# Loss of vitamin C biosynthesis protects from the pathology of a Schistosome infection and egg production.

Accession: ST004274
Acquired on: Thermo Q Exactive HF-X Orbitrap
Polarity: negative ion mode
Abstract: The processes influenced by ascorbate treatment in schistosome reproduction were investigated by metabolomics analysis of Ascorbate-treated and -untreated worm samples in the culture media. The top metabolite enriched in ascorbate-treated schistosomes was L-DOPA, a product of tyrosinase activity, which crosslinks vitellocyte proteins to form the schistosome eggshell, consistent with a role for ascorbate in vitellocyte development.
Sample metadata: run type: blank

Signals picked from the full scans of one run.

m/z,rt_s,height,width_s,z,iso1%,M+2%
599.319,202,1.1e5,13,-,-,-
340.188,202,9.4e4,10,-,-,-
150.989,202,8.9e4,25,-,-,-
151.051,202,8.8e4,16,-,-,-
222.098,202,8.4e4,13,-,-,-
98.967,202,7.6e4,10,-,-,-
353.013,202,7.4e4,13,-,-,-
184.938,202,7.3e4,10,-,-,-
154.947,203,6.1e5,14,-,-,-
98.025,203,5.1e5,103,-,-,-
176.984,203,5.1e5,51,-,-,-
96.009,203,1.6e5,131,-,-,-
292.892,203,1.5e5,34,-,-,-
155.038,203,8.6e4,13,-,-,-
150.002,203,8.6e4,25,-,-,-
270.935,203,7.7e4,23,-,-,-
209.064,203,7.1e4,5,-,-,-
171.831,204,1.3e5,13,-,-,-
127.004,204,8.8e4,16,-,-,-
301.121,204,8.2e4,7,-,-,-
96.977,205,1.9e5,6,-,-,-
134.973,205,1.3e5,15,-,-,-
255.309,205,1.1e5,31,-,-,-
183.033,205,9.6e4,21,-,-,-
87.045,206,1.5e6,47,-,-,-
148.906,206,3.8e5,13,-,-,-
371.059,206,3.1e5,13,1,17,-
192.958,206,1.5e5,23,-,-,-
178.880,206,1.1e5,9,-,-,-
255.225,206,9.6e4,12,-,-,-
146.908,207,1.0e6,14,-,-,-
169.834,207,3.6e5,31,-,-,-
126.953,207,1.8e5,20,-,-,-
227.067,207,1.1e5,22,-,-,-
437.277,207,7.3e4,20,-,-,-
155.874,209,1.5e5,17,-,-,-
204.913,209,8.2e4,29,-,-,-
158.912,209,7.9e4,5,-,-,-
119.059,209,7.8e4,13,-,-,-
73.029,210,8.2e5,111,-,-,-
116.972,210,1.8e5,30,-,-,-
159.103,213,1.0e5,29,-,-,-
167.837,214,4.2e5,34,-,-,-
224.166,214,3.2e5,27,1,12,-
212.075,214,2.8e5,105,-,-,-
79.957,214,7.8e4,19,-,-,-
171.832,216,1.3e5,14,-,-,-
255.158,216,9.3e4,17,-,-,-
174.829,216,7.7e4,6,-,-,-
255.225,217,8.5e4,27,-,-,-
158.970,217,7.0e4,21,-,-,-
87.045,218,1.4e6,21,-,-,-
121.031,218,1.1e6,36,-,-,-
105.017,218,1.0e5,53,-,-,-
136.863,218,9.4e4,11,-,-,-
255.241,218,7.9e4,26,-,-,-
106.041,224,9.4e5,6,-,-,-
83.025,224,5.4e5,5,-,-,-
91.030,224,7.5e4,18,-,-,-
85.029,227,4.1e5,70,-,-,-
130.939,227,9.8e4,6,-,-,-
241.119,232,9.1e5,14,1,12,-
79.957,234,7.4e4,7,-,-,-
133.992,235,5.4e5,13,-,-,-
227.140,235,1.7e5,13,-,-,-
146.046,237,8.3e4,18,-,-,-
178.051,238,9.1e5,14,-,-,-
201.125,239,1.0e5,15,-,-,-
649.783,240,1.8e5,16,1,20,-
79.957,240,9.2e4,5,-,-,-
121.032,241,3.5e5,8,-,-,-
83.025,242,4.7e5,11,-,-,-
255.309,242,1.1e5,37,-,-,-
128.969,242,7.4e4,11,-,-,-
92.012,242,7.2e4,16,-,-,-
106.041,244,1.4e6,5,-,-,-
109.041,244,2.1e5,34,-,-,-
91.030,244,1.1e5,8,-,-,-
132.057,244,8.6e4,12,-,-,-
124.051,244,7.6e4,13,-,-,-
265.148,246,9.1e4,5,-,-,-
79.957,246,8.2e4,6,-,-,-
134.047,247,1.8e5,27,-,-,-
94.981,251,5.1e5,8,-,-,-
178.072,251,2.4e5,27,-,-,-
231.135,251,2.3e5,14,-,-,-
112.052,252,1.1e6,17,-,-,-
186.114,252,6.6e5,15,-,-,-
152.035,252,1.7e5,14,-,-,-
141.019,253,7.6e4,14,-,-,-
87.009,254,9.6e5,15,-,-,-
119.037,254,2.2e5,7,-,-,-
214.049,255,1.0e5,22,-,-,-
79.957,255,7.7e4,17,-,-,-
292.047,256,9.0e4,10,-,-,-
255.241,256,8.2e4,8,-,-,-
94.981,258,1.0e6,24,-,-,-
222.044,258,2.9e5,13,-,-,-
290.068,258,2.9e5,13,1,10,-
84.951,258,2.8e5,10,-,-,-
439.119,258,2.3e5,5,-,-,-
259.076,258,2.3e5,7,-,-,-
513.155,258,2.3e5,10,1,35,-
266.024,258,1.6e5,7,-,-,-
293.043,258,1.6e5,8,-,-,-
306.042,258,1.5e5,8,-,-,-
455.093,258,1.1e5,5,-,-,-
76.970,258,1.0e5,14,-,-,-
213.150,258,8.4e4,37,-,-,-
82.954,259,1.0e6,10,-,-,-
110.976,259,2.3e5,14,-,-,-
137.036,259,1.5e5,40,-,-,-
140.986,259,1.4e5,8,-,-,-
170.833,263,1.1e6,13,1,5,39
168.836,263,6.3e5,15,-,-,-
161.045,263,2.7e5,14,-,-,-
110.958,263,2.6e5,10,-,-,-
99.006,263,2.3e5,22,-,-,-
174.829,263,1.8e5,13,-,-,-
119.032,263,9.9e4,18,-,-,-
201.124,263,9.7e4,7,-,-,-
136.863,263,9.5e4,8,-,-,-
225.412,263,8.1e4,16,-,-,-
188.056,263,7.5e4,18,-,-,-
112.004,263,7.0e4,20,-,-,-
112.052,266,1.2e6,3,-,-,-
146.966,266,2.6e5,20,-,-,-
184.038,266,1.7e5,21,-,-,-
207.089,266,1.4e5,14,-,-,-
185.155,266,1.4e5,48,-,-,-
220.945,266,9.7e4,27,-,-,-
246.981,266,8.7e4,14,-,-,-
173.082,266,7.9e4,7,-,-,-
103.040,267,5.5e5,32,-,-,-
151.061,267,4.7e5,22,-,-,-
110.025,267,2.2e5,29,-,-,-
120.066,267,1.6e5,16,-,-,-
172.832,267,1.2e5,16,-,-,-
230.986,267,7.7e4,12,-,-,-
159.030,267,7.2e4,36,-,-,-
96.970,268,1.9e5,32,-,-,-
119.010,270,1.5e5,13,-,-,-
121.039,270,1.0e5,21,-,-,-
261.088,271,1.4e5,7,-,-,-
166.054,273,1.0e6,28,-,-,-
122.025,273,8.7e5,25,-,-,-
279.039,273,5.8e5,15,1,11,32
86.993,273,4.4e5,10,-,-,-
385.975,273,4.0e5,44,-,-,-
314.115,273,1.6e5,7,-,-,-
303.084,273,1.6e5,21,-,-,-
166.023,273,1.3e5,37,-,-,-
331.078,273,8.3e4,10,-,-,-
246.903,273,7.5e4,14,-,-,-
112.012,273,7.3e4,32,-,-,-
87.024,274,5.6e5,3,-,-,-
306.058,274,3.9e5,11,-,-,-
190.109,274,1.7e5,20,-,-,-
206.968,274,1.6e5,17,-,-,-
325.184,274,1.6e5,8,-,-,-
184.986,274,1.4e5,15,-,-,-
87.003,274,9.1e4,21,-,-,-
213.125,275,1.7e5,10,-,-,-
160.098,275,1.4e5,16,-,-,-
116.928,275,8.4e4,43,-,-,-
142.087,276,1.9e5,18,-,-,-
218.989,276,1.1e5,13,-,-,-
298.097,277,1.5e5,17,-,-,-
425.231,277,8.9e4,13,-,-,-
234.963,277,7.6e4,14,-,-,-
339.214,277,7.0e4,11,-,-,-
244.096,278,7.9e5,17,-,-,-
119.011,278,1.9e5,7,-,-,-
212.981,278,1.8e5,13,-,-,-
72.993,278,1.8e5,42,-,-,-
140.986,278,1.8e5,31,-,-,-
296.135,278,1.5e5,14,-,-,-
271.115,278,8.9e4,22,-,-,-
269.144,279,2.6e5,21,-,-,-
255.157,279,1.3e5,14,-,-,-
230.929,279,8.0e4,6,-,-,-
153.019,279,7.4e4,9,-,-,-
316.966,279,7.0e4,8,-,-,-
197.007,281,5.5e5,15,-,-,-
246.093,281,2.4e5,20,-,-,-
190.994,281,2.0e5,18,-,-,-
127.001,281,1.5e5,16,-,-,-
225.415,281,1.1e5,15,-,-,-
221.093,281,9.1e4,9,-,-,-
130.059,281,7.7e4,8,-,-,-
169.012,282,1.1e6,18,-,-,-
141.048,282,1.8e5,7,-,-,-
347.090,282,8.5e4,15,-,-,-
144.967,282,8.1e4,20,-,-,-
245.078,282,7.8e4,17,-,-,-
232.976,282,7.8e4,15,-,-,-
97.029,282,7.5e4,32,-,-,-
209.989,283,2.5e5,22,-,-,-
328.152,283,2.4e5,11,-,-,-
87.012,283,1.0e5,11,-,-,-
